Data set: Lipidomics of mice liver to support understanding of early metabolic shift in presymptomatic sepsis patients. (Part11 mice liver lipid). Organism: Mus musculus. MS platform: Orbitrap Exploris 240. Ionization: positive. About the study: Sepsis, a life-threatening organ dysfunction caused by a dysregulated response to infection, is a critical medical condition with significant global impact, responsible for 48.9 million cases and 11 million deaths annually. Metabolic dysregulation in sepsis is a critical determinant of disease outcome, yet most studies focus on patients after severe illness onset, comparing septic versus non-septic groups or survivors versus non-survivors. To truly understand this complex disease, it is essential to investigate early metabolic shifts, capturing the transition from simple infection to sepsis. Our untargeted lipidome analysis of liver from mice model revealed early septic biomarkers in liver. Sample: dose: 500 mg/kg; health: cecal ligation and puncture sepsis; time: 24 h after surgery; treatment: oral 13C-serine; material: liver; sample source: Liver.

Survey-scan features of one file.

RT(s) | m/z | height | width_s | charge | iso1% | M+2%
246 | 489.056 | 7.0e5 | 4 | 1 | 48 | -
246 | 687.186 | 6.8e5 | 5 | - | - | -
246 | 746.260 | 5.6e5 | 5 | - | - | -
246 | 312.326 | 5.6e5 | 3 | - | - | -
246 | 606.476 | 5.1e5 | 4 | - | - | -
246 | 760.276 | 4.7e5 | 5 | - | - | -
246 | 297.279 | 3.8e5 | 5 | - | - | -
246 | 613.165 | 3.7e5 | 5 | - | - | -
246 | 637.184 | 3.7e5 | 4 | - | - | -
246 | 684.203 | 3.3e5 | 4 | - | - | -
246 | 856.227 | 3.1e5 | 5 | - | - | -
247 | 730.245 | 3.8e6 | 5 | - | - | -
247 | 731.246 | 2.9e6 | 5 | 1 | 66 | 32
247 | 707.169 | 2.0e6 | 4 | 1 | 61 | 39
247 | 685.186 | 1.2e6 | 5 | - | - | -
247 | 686.188 | 9.4e5 | 5 | - | - | -
247 | 214.918 | 3.2e5 | 52 | - | - | -
247 | 708.209 | 3.1e5 | 4 | - | - | -
247 | 445.120 | 1.3e6 | 5 | 1 | 46 | 24
247 | 716.228 | 4.4e5 | 5 | - | - | -
248 | 371.101 | 2.4e6 | 5 | 1 | 37 | 22
248 | 504.108 | 1.0e6 | 4 | 1 | 48 | -
248 | 597.173 | 7.5e5 | 3 | - | - | -
248 | 203.086 | 7.0e5 | 5 | - | - | -
248 | 209.102 | 5.9e5 | 4 | - | - | -
248 | 355.070 | 5.5e5 | 7 | 1 | 38 | -
248 | 623.235 | 5.1e5 | 4 | - | - | -
248 | 281.053 | 3.9e5 | 5 | - | - | -
248 | 601.179 | 3.8e5 | 5 | - | - | -
248 | 634.150 | 3.3e5 | 11 | - | - | -
248 | 620.152 | 2.9e5 | 4 | - | - | -
249 | 202.078 | 3.1e6 | 5 | 1 | 14 | -
249 | 503.107 | 1.7e6 | 5 | - | - | -
249 | 638.271 | 1.6e6 | 4 | 1 | 58 | 47
249 | 299.062 | 1.6e6 | 5 | 1 | 18 | 17
249 | 617.153 | 9.6e5 | 4 | 1 | 62 | 44
249 | 652.285 | 5.4e5 | 3 | 1 | 46 | -
249 | 594.159 | 5.3e5 | 7 | - | - | -
249 | 536.166 | 4.5e5 | 4 | - | - | -
249 | 610.239 | 4.0e5 | 3 | - | - | -
249 | 223.060 | 4.0e5 | 3 | - | - | -
249 | 628.250 | 3.8e5 | 5 | - | - | -
249 | 602.179 | 3.3e5 | 3 | - | - | -
249 | 600.146 | 3.2e5 | 9 | - | - | -
249 | 512.416 | 3.0e5 | 5 | - | - | -
249 | 579.197 | 2.9e5 | 4 | - | - | -
249 | 635.148 | 2.8e5 | 11 | - | - | -
249 | 503.887 | 1.5e6 | 5 | 2 | 56 | -
249 | 419.316 | 4.5e5 | 16 | - | - | -
249 | 622.238 | 3.7e5 | 4 | - | - | -
250 | 656.226 | 1.1e6 | 7 | 1 | 58 | 38
250 | 633.150 | 6.5e5 | 8 | - | - | -
250 | 649.124 | 5.8e5 | 10 | 1 | 48 | -
250 | 851.179 | 4.6e5 | 3 | 1 | 74 | -
251 | 822.147 | 2.4e6 | 5 | 1 | 74 | 62
251 | 850.178 | 5.0e5 | 3 | - | - | -
251 | 642.210 | 3.5e6 | 4 | 1 | 56 | 41
254 | 852.230 | 1.0e6 | 5 | 1 | 74 | 66
255 | 685.187 | 1.9e6 | 5 | 1 | 64 | 47
255 | 723.143 | 1.1e6 | 5 | 1 | 67 | 54
255 | 707.169 | 1.1e6 | 4 | 1 | 69 | 48
255 | 669.176 | 9.6e5 | 5 | 1 | 43 | -
255 | 744.261 | 8.7e5 | 5 | - | - | -
255 | 505.087 | 8.5e5 | 5 | 1 | 42 | 34
255 | 746.261 | 4.2e5 | 5 | 1 | 47 | 22
255 | 521.118 | 3.7e5 | 5 | 1 | 53 | 32
255 | 730.245 | 3.1e6 | 5 | 1 | 62 | 48
255 | 758.276 | 1.4e6 | 5 | 1 | 67 | 48
256 | 812.544 | 3.4e5 | 5 | 1 | 42 | -
257 | 538.181 | 1.2e6 | 5 | 1 | 48 | 33
259 | 598.149 | 4.8e5 | 5 | 1 | 54 | 50
260 | 670.468 | 6.6e5 | 4 | 1 | 49 | -
260 | 796.548 | 4.1e5 | 5 | 1 | 61 | -
260 | 822.565 | 2.8e5 | 5 | 1 | 61 | 30
261 | 822.147 | 2.9e6 | 6 | 1 | 75 | 65
261 | 818.242 | 1.3e6 | 7 | 1 | 74 | 61
261 | 726.530 | 7.6e5 | 5 | 1 | 44 | 21
261 | 864.195 | 2.9e5 | 5 | 1 | 74 | 74
261 | 731.140 | 2.8e5 | 8 | 1 | 45 | -
262 | 714.250 | 1.1e6 | 5 | 1 | 67 | 44
262 | 788.196 | 8.2e5 | 7 | 1 | 60 | -
262 | 850.179 | 8.1e5 | 6 | 1 | 73 | 59
262 | 429.089 | 5.8e5 | 9 | - | - | -
262 | 776.195 | 3.4e5 | 7 | - | - | -
263 | 783.109 | 3.8e6 | 6 | 1 | 71 | 65
263 | 804.227 | 2.5e6 | 7 | 1 | 73 | 59
263 | 727.143 | 1.8e6 | 7 | - | - | -
263 | 728.144 | 1.3e6 | 7 | 1 | 69 | 35
263 | 203.086 | 4.0e5 | 9 | - | - | -
263 | 767.135 | 1.2e6 | 4 | 1 | 69 | 47
263 | 852.230 | 1.1e6 | 5 | 1 | 78 | 63
263 | 430.089 | 2.9e5 | 7 | - | - | -
263 | 777.196 | 2.9e5 | 7 | 1 | 70 | 39
264 | 730.245 | 2.4e6 | 9 | 1 | 72 | 47
264 | 707.169 | 6.4e5 | 10 | 1 | 67 | 54
264 | 503.887 | 4.9e5 | 5 | 2 | 73 | -
264 | 745.153 | 4.1e5 | 7 | - | - | -
264 | 667.176 | 3.4e6 | 6 | 1 | 67 | 50
264 | 758.276 | 1.0e6 | 7 | 1 | 76 | 66
264 | 780.190 | 5.3e5 | 10 | - | - | -
